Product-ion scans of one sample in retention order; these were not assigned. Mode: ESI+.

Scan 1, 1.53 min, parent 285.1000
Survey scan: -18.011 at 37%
224.0645 : 4 | 225.0425 : 100 | 225.0617 : 52 | 226.0423 : 8 | 227.0212 : 16 | 227.0401 : 98 | 229.0011 : 6 | 229.0206 : 10 | 247.0115 : 5 | 268.9777 : 5

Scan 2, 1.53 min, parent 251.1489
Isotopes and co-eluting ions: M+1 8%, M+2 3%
149.0448 : 12 | 167.0553 : 100 | 169.0349 : 4 | 209.1023 : 20

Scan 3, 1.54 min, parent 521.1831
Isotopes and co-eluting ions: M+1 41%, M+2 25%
59.0613 : 100

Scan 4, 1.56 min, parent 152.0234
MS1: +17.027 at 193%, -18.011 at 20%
56.0243 : 89 | 60.0135 : 83 | 67.0546 : 90 | 95.1036 : 100

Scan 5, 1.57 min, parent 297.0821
73.0476 : 14 | 91.0580 : 25 | 225.0429 : 14 | 265.0209 : 6 | 266.9989 : 22 | 281.0503 : 31 | 283.0302 : 100

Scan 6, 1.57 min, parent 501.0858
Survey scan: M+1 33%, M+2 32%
51.7838 : 66 | 53.4400 : 66 | 54.5376 : 74 | 67.5002 : 66 | 87.7061 : 80 | 111.6092 : 77 | 123.0712 : 89 | 189.5320 : 87 | 251.4538 : 100 | 258.9083 : 99

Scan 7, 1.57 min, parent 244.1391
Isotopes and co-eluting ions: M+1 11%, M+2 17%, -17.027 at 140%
101.0090 : 10 | 119.0192 : 100 | 137.0296 : 68 | 142.0350 : 66 | 160.0456 : 35 | 161.0659 : 85 | 179.0762 : 68 | 184.0815 : 6 | 226.0618 : 5 | 228.0409 : 16

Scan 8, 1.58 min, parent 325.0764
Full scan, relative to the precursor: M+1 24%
84.0965 : 5 | 96.8865 : 7 | 170.1124 : 7 | 234.7608 : 6 | 283.0276 : 8 | 285.0099 : 26 | 301.0590 : 12 | 302.0591 : 100

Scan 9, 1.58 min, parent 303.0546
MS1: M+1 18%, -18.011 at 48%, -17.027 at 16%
54.0606 : 7 | 77.9633 : 7 | 225.0628 : 10 | 227.0396 : 18 | 261.0315 : 11 | 272.8508 : 7 | 293.0190 : 7 | 303.0564 : 100

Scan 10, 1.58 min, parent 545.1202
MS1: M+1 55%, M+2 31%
54.3559 : 53 | 58.1952 : 62 | 67.7511 : 61 | 71.5592 : 58 | 74.5569 : 54 | 78.1436 : 56 | 80.8632 : 66 | 104.7151 : 63 | 464.6223 : 84 | 469.0645 : 100

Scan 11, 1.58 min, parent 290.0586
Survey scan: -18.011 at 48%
56.0586 : 70 | 85.4066 : 86 | 95.4128 : 85 | 98.2183 : 74 | 166.5255 : 76 | 209.2148 : 77 | 230.0022 : 100

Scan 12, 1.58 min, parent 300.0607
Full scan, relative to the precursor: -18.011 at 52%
69.0055 : 1 | 91.0581 : 3 | 112.1268 : 1 | 269.9984 : 2 | 282.0514 : 6 | 284.0274 : 8 | 286.0284 : 12 | 300.0622 : 100

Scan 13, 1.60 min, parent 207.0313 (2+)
57.9008 : 5 | 79.1737 : 5 | 143.0367 : 10 | 161.0466 : 7 | 167.0553 : 32 | 182.4936 : 5 | 218.0484 : 5 | 219.6832 : 5 | 225.0427 : 100 | 227.0221 : 21

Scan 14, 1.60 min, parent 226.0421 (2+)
120.0200 : 4 | 142.0350 : 4 | 143.0365 : 9 | 162.0672 : 5 | 180.0773 : 4 | 226.0428 : 74 | 228.0405 : 100 | 230.0209 : 9

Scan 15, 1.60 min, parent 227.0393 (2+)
149.0448 : 12 | 167.0554 : 100 | 169.0348 : 6 | 209.1024 : 5 | 227.0406 : 10 | 229.0013 : 9 | 229.0371 : 6 | 247.0113 : 5

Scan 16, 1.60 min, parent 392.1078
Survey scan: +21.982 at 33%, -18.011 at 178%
91.0580 : 100 | 224.0640 : 37 | 225.0611 : 31 | 226.0425 : 27 | 226.0625 : 26 | 227.0407 : 33 | 228.0417 : 25 | 302.0601 : 65 | 345.9753 : 26 | 360.0269 : 28

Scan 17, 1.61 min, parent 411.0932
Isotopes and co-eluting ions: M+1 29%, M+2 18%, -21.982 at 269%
59.9579 : 2 | 263.1046 : 2 | 309.1069 : 2 | 349.1159 : 2 | 411.0933 : 100

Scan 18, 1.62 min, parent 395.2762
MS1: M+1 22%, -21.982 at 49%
210.1200 : 15 | 385.1042 : 9 | 385.4233 : 9 | 395.2764 : 100

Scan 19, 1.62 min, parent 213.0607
52.0199 : 13 | 163.0982 : 21 | 171.0143 : 64 | 171.0316 : 100 | 171.0490 : 30

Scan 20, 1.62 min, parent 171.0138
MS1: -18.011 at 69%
58.0884 : 33 | 72.0452 : 62 | 89.0716 : 100 | 171.0140 : 59

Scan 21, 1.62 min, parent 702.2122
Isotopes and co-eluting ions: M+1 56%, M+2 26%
52.6722 : 49 | 56.7256 : 60 | 63.6083 : 59 | 68.3518 : 58 | 90.5136 : 65 | 91.0578 : 97 | 125.2745 : 65 | 160.2774 : 61 | 299.0609 : 100 | 482.2542 : 72

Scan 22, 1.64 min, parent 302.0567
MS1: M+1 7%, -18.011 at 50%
50.9449 : 6 | 224.0646 : 9 | 286.0281 : 11 | 302.0599 : 100

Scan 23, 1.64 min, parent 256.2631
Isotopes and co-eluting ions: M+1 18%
72.5150 : 14 | 75.8971 : 13 | 84.3957 : 15 | 90.2059 : 13 | 96.8490 : 15 | 98.1652 : 13 | 100.4494 : 13 | 169.3786 : 14 | 231.6835 : 15 | 256.2621 : 100

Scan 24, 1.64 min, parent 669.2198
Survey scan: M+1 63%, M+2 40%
59.0612 : 100 | 63.0410 : 43 | 260.7361 : 50 | 453.0330 : 65

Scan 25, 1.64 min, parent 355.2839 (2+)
73.0476 : 25 | 91.0580 : 100 | 268.9780 : 7 | 285.0094 : 56 | 303.0204 : 8

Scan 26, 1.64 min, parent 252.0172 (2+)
146.8426 : 5 | 149.0447 : 9 | 150.0448 : 10 | 167.0556 : 56 | 168.0555 : 100 | 196.6082 : 5 | 209.1019 : 7 | 210.1037 : 31 | 229.0011 : 28 | 247.0121 : 10

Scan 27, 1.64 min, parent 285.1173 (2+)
225.0426 : 99 | 225.0618 : 56 | 226.0432 : 8 | 227.0211 : 21 | 227.0405 : 100 | 229.0003 : 5 | 229.0195 : 11 | 268.9772 : 5 | 303.0566 : 7

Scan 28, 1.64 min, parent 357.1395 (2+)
73.0476 : 4 | 91.0580 : 18 | 281.0509 : 6 | 283.0299 : 7 | 287.0066 : 8 | 299.0614 : 100

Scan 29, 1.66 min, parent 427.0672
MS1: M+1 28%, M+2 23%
173.0497 : 99 | 196.0071 : 100 | 213.8230 : 97 | 373.4503 : 97

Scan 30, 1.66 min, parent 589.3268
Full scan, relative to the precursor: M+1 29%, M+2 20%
55.6373 : 21 | 59.0612 : 100 | 64.3331 : 25 | 84.7025 : 23 | 385.6528 : 25

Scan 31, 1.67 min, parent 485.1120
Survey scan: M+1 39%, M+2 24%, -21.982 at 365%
71.0527 : 1 | 262.9071 : 2 | 411.2525 : 2 | 473.8723 : 2 | 485.1124 : 100

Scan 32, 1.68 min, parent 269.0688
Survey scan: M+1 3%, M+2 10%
58.0476 : 11 | 104.9926 : 48 | 134.8530 : 14 | 156.1281 : 14 | 167.0552 : 100 | 209.1020 : 38 | 227.0217 : 85 | 227.0408 : 15 | 229.0020 : 33 | 247.0123 : 23

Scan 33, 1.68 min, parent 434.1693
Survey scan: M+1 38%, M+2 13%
51.9020 : 55 | 91.0581 : 100 | 97.1258 : 69 | 360.0278 : 97

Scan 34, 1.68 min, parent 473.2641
51.9315 : 28 | 59.0612 : 100 | 198.1047 : 34 | 215.9746 : 32 | 313.7341 : 42

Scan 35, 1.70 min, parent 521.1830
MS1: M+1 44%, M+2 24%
51.0215 : 4 | 59.0613 : 100 | 135.1407 : 5 | 143.8416 : 5 | 196.1759 : 5 | 223.0636 : 8 | 281.1662 : 5 | 299.0596 : 9 | 356.4077 : 7

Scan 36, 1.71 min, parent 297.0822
73.0475 : 11 | 91.0580 : 16 | 225.0432 : 13 | 265.0198 : 6 | 266.9991 : 19 | 281.0506 : 27 | 283.0302 : 100

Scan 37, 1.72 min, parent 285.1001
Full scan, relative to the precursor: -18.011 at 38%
225.0425 : 100 | 225.0617 : 60 | 226.0434 : 12 | 227.0211 : 17 | 227.0405 : 96 | 229.0002 : 8 | 229.0209 : 8

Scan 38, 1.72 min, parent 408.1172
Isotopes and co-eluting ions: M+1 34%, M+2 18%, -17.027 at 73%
70.0658 : 22 | 73.0476 : 24 | 91.0578 : 100 | 359.0269 : 74

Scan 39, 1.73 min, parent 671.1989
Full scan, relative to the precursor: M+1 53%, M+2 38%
59.0612 : 100 | 60.9235 : 11 | 61.9363 : 15 | 90.0848 : 12 | 135.9101 : 13 | 160.2066 : 13 | 254.9461 : 14 | 302.1899 : 14 | 341.7177 : 16 | 431.2005 : 12

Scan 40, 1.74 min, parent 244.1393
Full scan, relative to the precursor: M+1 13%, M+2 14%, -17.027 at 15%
101.0086 : 8 | 119.0192 : 100 | 137.0296 : 56 | 142.0350 : 56 | 160.0455 : 29 | 161.0658 : 85 | 179.0763 : 74 | 184.0822 : 6

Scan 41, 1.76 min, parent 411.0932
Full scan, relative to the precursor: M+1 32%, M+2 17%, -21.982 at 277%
63.1821 : 7 | 65.9208 : 8 | 114.7978 : 8 | 176.6214 : 9 | 268.5391 : 9 | 350.6540 : 10 | 411.0939 : 100

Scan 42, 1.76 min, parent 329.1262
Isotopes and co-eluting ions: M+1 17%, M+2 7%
56.0280 : 23 | 59.9443 : 28 | 91.9291 : 29 | 104.9925 : 82 | 227.0224 : 100 | 229.0023 : 59 | 245.0325 : 31

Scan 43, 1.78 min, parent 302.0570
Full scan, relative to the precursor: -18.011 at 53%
64.9791 : 11 | 65.8816 : 11 | 112.0599 : 13 | 213.1376 : 14 | 224.0626 : 20 | 226.0434 : 38 | 267.2911 : 14 | 302.0599 : 100

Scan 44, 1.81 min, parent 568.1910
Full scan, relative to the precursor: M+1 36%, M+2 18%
148.0606 : 62 | 223.0620 : 94 | 316.1755 : 73 | 355.0685 : 100 | 533.2160 : 82

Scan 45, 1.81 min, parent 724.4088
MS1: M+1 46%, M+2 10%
88.1127 : 100 | 103.9048 : 40 | 479.1447 : 46 | 480.7418 : 45 | 620.5079 : 50

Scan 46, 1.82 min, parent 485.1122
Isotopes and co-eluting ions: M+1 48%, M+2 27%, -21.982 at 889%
72.9423 : 2 | 73.9622 : 2 | 88.9961 : 3 | 305.2635 : 3 | 479.6657 : 3 | 485.1122 : 100

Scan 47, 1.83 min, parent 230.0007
62.0309 : 74 | 68.8767 : 76 | 75.4771 : 100 | 87.1795 : 79 | 111.0094 : 100 | 118.5626 : 81

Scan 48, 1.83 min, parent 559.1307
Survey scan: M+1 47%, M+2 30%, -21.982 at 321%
73.0477 : 3 | 91.0580 : 7 | 225.0615 : 3 | 287.0063 : 3 | 288.0079 : 5 | 357.0686 : 3 | 358.0691 : 6 | 359.0649 : 4 | 360.0651 : 5 | 559.1310 : 100

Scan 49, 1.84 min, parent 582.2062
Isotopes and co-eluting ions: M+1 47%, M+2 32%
62.9825 : 100 | 120.8733 : 42 | 146.8239 : 45 | 355.0671 : 69 | 426.9465 : 51

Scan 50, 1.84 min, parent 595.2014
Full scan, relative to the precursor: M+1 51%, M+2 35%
59.0613 : 100

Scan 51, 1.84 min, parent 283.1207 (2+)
223.0635 : 56 | 225.0427 : 100 | 227.0220 : 11 | 301.0592 : 9

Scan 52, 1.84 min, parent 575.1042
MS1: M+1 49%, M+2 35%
51.9414 : 60 | 239.0667 : 90 | 253.3020 : 93 | 279.7458 : 80 | 376.2455 : 100

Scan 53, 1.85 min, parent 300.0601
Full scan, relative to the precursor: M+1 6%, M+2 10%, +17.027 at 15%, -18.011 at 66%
79.0849 : 1 | 91.0580 : 3 | 188.9175 : 1 | 269.9964 : 2 | 282.0529 : 5 | 284.0262 : 7 | 285.0275 : 2 | 286.0290 : 10 | 300.0622 : 100

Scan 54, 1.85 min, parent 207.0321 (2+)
61.7150 : 5 | 72.4650 : 5 | 73.1000 : 5 | 106.4547 : 6 | 118.6764 : 5 | 143.0367 : 7 | 167.0560 : 9 | 197.9279 : 5 | 225.0426 : 100 | 227.0213 : 13

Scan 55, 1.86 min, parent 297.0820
73.0476 : 13 | 91.0578 : 21 | 225.0427 : 13 | 265.0197 : 5 | 266.9986 : 21 | 281.0508 : 32 | 283.0300 : 100

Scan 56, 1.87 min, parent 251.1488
149.0450 : 14 | 167.0554 : 100 | 169.0348 : 5 | 209.1024 : 22

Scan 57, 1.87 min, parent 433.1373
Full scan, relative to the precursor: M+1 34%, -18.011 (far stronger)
73.0476 : 20 | 91.0580 : 100 | 196.0606 : 15 | 276.7589 : 18 | 283.2238 : 16 | 344.9755 : 27 | 359.0278 : 33

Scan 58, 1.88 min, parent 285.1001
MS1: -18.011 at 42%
225.0426 : 100 | 225.0617 : 48 | 226.0433 : 6 | 227.0211 : 16 | 227.0402 : 89 | 229.0020 : 6 | 229.0201 : 8 | 268.9775 : 5

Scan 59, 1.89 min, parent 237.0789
153.9327 : 6 | 223.0631 : 16 | 225.0453 : 7 | 237.0795 : 100

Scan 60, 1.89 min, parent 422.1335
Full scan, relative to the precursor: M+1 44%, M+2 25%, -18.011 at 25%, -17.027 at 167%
91.0581 : 90 | 205.8072 : 59 | 285.0070 : 79 | 371.0639 : 100

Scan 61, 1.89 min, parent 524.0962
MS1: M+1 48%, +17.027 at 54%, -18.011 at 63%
59.0612 : 100 | 91.0579 : 52 | 167.0548 : 34 | 179.8711 : 33 | 222.0358 : 36 | 354.3778 : 35 | 404.7878 : 35

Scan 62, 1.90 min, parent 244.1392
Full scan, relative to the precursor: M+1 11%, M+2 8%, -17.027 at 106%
101.0089 : 9 | 119.0192 : 100 | 137.0295 : 66 | 142.0350 : 57 | 160.0455 : 26 | 161.0658 : 81 | 179.0763 : 65 | 184.0817 : 6 | 226.0625 : 11 | 228.0401 : 25

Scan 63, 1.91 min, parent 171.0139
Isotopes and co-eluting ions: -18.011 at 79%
70.9964 : 27 | 72.0450 : 48 | 74.0609 : 33 | 89.0716 : 52 | 108.8457 : 30 | 171.0145 : 100

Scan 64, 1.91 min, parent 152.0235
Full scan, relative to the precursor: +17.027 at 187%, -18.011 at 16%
53.9828 : 66 | 152.0234 : 100

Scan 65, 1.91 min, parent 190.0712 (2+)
149.0448 : 10 | 167.0554 : 100 | 169.0346 : 23

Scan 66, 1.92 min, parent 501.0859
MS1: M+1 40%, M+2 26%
71.0908 : 100 | 71.8990 : 74 | 97.8790 : 96 | 265.7430 : 82

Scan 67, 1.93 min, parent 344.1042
141.9432 : 5 | 284.0499 : 6 | 286.0066 : 11 | 301.0591 : 16 | 302.0596 : 100

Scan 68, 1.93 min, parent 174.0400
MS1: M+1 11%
57.9037 : 15 | 61.0797 : 21 | 64.9623 : 17 | 114.0918 : 22 | 133.1083 : 18 | 165.8695 : 18 | 169.0348 : 100

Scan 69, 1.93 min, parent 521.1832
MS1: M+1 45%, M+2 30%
59.0613 : 100 | 91.0578 : 15 | 167.0557 : 14 | 299.0616 : 16 | 300.0618 : 7 | 301.0591 : 26 | 346.9740 : 8

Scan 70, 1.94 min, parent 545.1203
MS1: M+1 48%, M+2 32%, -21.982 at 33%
59.8930 : 37 | 142.0624 : 36 | 299.0635 : 49 | 331.2496 : 40 | 469.0687 : 100 | 485.0960 : 59

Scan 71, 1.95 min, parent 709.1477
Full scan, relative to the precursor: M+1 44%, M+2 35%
146.8731 : 55 | 202.9937 : 43 | 337.1650 : 40 | 392.0598 : 48 | 709.1425 : 100

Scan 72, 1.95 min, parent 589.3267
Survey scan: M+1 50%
59.0614 : 100 | 84.8719 : 43 | 146.0194 : 44 | 211.8033 : 48 | 236.2489 : 55 | 417.3604 : 56 | 548.0046 : 57

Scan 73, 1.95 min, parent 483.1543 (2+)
91.0580 : 100 | 93.0548 : 21 | 223.0632 : 26 | 300.0616 : 21 | 301.0592 : 31 | 302.0609 : 27 | 345.9742 : 20 | 358.0689 : 22 | 361.0273 : 23 | 362.0266 : 42

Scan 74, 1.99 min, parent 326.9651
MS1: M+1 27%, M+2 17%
60.0762 : 29 | 70.0056 : 29 | 174.9300 : 38 | 225.0430 : 100

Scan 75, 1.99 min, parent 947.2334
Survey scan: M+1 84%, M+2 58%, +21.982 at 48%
66.5762 : 76 | 91.3571 : 90 | 112.9305 : 87 | 126.7167 : 92 | 139.5258 : 87 | 140.0013 : 98 | 770.3818 : 100

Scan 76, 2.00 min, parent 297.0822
73.0475 : 10 | 91.0579 : 17 | 225.0428 : 13 | 237.0791 : 4 | 265.0200 : 7 | 266.9987 : 14 | 281.0501 : 26 | 283.0302 : 100

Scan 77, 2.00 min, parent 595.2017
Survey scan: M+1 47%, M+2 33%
59.0613 : 100

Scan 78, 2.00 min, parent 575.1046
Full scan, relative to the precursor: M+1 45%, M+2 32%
58.0665 : 74 | 101.9902 : 83 | 118.0437 : 92 | 190.7714 : 87 | 437.7779 : 100 | 466.5010 : 91

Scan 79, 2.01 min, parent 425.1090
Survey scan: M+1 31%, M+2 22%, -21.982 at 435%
50.2516 : 25 | 50.8046 : 25 | 55.0873 : 27 | 57.7152 : 24 | 83.0953 : 26 | 87.7103 : 29 | 96.9769 : 35 | 108.6565 : 28 | 184.4266 : 28 | 425.1091 : 100

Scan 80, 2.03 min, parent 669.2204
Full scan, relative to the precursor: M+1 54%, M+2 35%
59.0613 : 100

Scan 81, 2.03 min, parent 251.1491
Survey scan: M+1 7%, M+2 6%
135.0805 : 5 | 149.0447 : 12 | 167.0554 : 100 | 209.1024 : 19

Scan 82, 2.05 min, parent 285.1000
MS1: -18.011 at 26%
225.0426 : 100 | 225.0617 : 33 | 227.0212 : 19 | 227.0406 : 52 | 229.0013 : 6 | 229.0196 : 6 | 268.9772 : 9

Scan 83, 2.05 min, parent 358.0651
73.0475 : 18 | 91.0579 : 100 | 92.0571 : 21 | 93.0547 : 27 | 191.1063 : 33 | 286.0083 : 15 | 287.0058 : 17 | 288.0064 : 50 | 300.0624 : 98 | 358.0674 : 28

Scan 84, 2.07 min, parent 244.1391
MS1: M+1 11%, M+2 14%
101.0090 : 9 | 119.0191 : 100 | 137.0295 : 60 | 142.0349 : 62 | 160.0454 : 26 | 161.0396 : 5 | 161.0658 : 87 | 179.0762 : 80 | 184.0817 : 8 | 228.0406 : 9

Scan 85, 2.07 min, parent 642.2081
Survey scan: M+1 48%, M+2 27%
67.8942 : 81 | 71.5237 : 100 | 75.4310 : 78 | 83.3256 : 86 | 86.3625 : 89 | 90.5867 : 83 | 94.6795 : 95 | 97.8371 : 91 | 101.0646 : 86 | 468.7668 : 97

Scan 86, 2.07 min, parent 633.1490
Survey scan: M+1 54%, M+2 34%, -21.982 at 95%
73.0475 : 9 | 91.0578 : 25 | 225.0610 : 10 | 287.0070 : 8 | 288.0070 : 8 | 301.0605 : 9 | 357.0672 : 7 | 358.0685 : 14 | 359.0682 : 10 | 633.1498 : 100

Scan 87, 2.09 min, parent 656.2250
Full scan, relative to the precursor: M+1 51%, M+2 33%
83.1332 : 89 | 86.7571 : 91 | 97.1838 : 82 | 101.2913 : 81 | 148.2892 : 87 | 179.1277 : 85 | 192.9284 : 100 | 327.8561 : 96

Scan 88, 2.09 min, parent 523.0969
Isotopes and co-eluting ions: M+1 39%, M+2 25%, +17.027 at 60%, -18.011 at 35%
73.0476 : 21 | 91.0579 : 100 | 149.0448 : 5 | 167.0557 : 22 | 299.0630 : 6 | 301.0606 : 12 | 344.9759 : 9 | 359.0272 : 29 | 418.9939 : 12 | 441.0303 : 5

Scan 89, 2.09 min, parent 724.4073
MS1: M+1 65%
56.7337 : 37 | 86.6469 : 55 | 87.2824 : 52 | 88.1130 : 100 | 99.2152 : 46 | 139.7556 : 53 | 174.9211 : 49 | 178.7740 : 64 | 334.2072 : 52

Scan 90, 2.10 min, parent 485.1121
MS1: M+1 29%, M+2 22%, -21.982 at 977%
50.7043 : 14 | 53.7351 : 13 | 55.6476 : 15 | 56.6470 : 15 | 74.7146 : 16 | 111.9361 : 17 | 136.6410 : 19 | 156.5063 : 17 | 300.4456 : 16 | 485.1155 : 100

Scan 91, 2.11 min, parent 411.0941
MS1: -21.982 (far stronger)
54.0483 : 75 | 65.0047 : 99 | 89.9967 : 100 | 141.0631 : 98

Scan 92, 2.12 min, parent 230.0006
51.8200 : 82 | 51.8224 : 87 | 59.2323 : 78 | 60.6934 : 93 | 61.5691 : 70 | 62.5167 : 91 | 64.8506 : 91 | 68.6039 : 81 | 137.0881 : 100

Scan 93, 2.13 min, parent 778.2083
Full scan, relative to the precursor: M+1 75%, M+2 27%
59.0009 : 45 | 194.8177 : 60 | 299.0610 : 100 | 307.8873 : 73 | 353.1045 : 65 | 355.0681 : 98 | 386.9629 : 69 | 548.6913 : 74 | 765.2384 : 71

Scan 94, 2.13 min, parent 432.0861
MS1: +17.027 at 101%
91.0580 : 100 | 301.3041 : 37 | 345.9808 : 48 | 362.0224 : 32 | 366.3363 : 34 | 391.8614 : 36 | 392.1540 : 32

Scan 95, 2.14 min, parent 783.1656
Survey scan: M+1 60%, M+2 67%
65.0049 : 67 | 70.9760 : 71 | 95.0448 : 76 | 136.1374 : 77 | 289.0508 : 85 | 313.1010 : 95 | 565.1038 : 92 | 609.4775 : 100 | 777.5914 : 91

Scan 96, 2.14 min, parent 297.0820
73.0476 : 8 | 91.0580 : 27 | 225.0434 : 14 | 256.2635 : 9 | 266.9988 : 14 | 281.0506 : 28 | 283.0305 : 100

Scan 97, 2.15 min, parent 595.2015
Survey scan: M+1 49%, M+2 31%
59.0613 : 100

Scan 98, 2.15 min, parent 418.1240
91.0580 : 56 | 135.0802 : 22 | 161.1196 : 14 | 191.1064 : 50 | 209.1185 : 16 | 288.0073 : 36 | 357.0648 : 19 | 358.0678 : 100 | 358.1063 : 18 | 376.0781 : 15

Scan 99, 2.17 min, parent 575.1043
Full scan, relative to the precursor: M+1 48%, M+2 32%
51.1885 : 81 | 55.8741 : 100 | 56.5219 : 81 | 112.9881 : 91 | 154.0037 : 100

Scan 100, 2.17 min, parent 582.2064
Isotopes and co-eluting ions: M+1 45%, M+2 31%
53.0460 : 55 | 62.9826 : 100 | 91.0581 : 79 | 97.9551 : 88 | 104.0759 : 65 | 218.7830 : 70 | 524.2902 : 82

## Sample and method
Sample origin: Homo sapiens
Acquired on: Thermo Scientific Q Exactive Orbitrap
Study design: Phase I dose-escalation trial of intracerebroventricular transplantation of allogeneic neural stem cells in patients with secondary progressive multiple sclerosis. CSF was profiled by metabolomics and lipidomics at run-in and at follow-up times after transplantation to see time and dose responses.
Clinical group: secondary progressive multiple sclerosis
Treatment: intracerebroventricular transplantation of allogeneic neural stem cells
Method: lipidomics positive mode
Material: cerebrospinal fluid
Time: run-in end (before transplantation)
Title: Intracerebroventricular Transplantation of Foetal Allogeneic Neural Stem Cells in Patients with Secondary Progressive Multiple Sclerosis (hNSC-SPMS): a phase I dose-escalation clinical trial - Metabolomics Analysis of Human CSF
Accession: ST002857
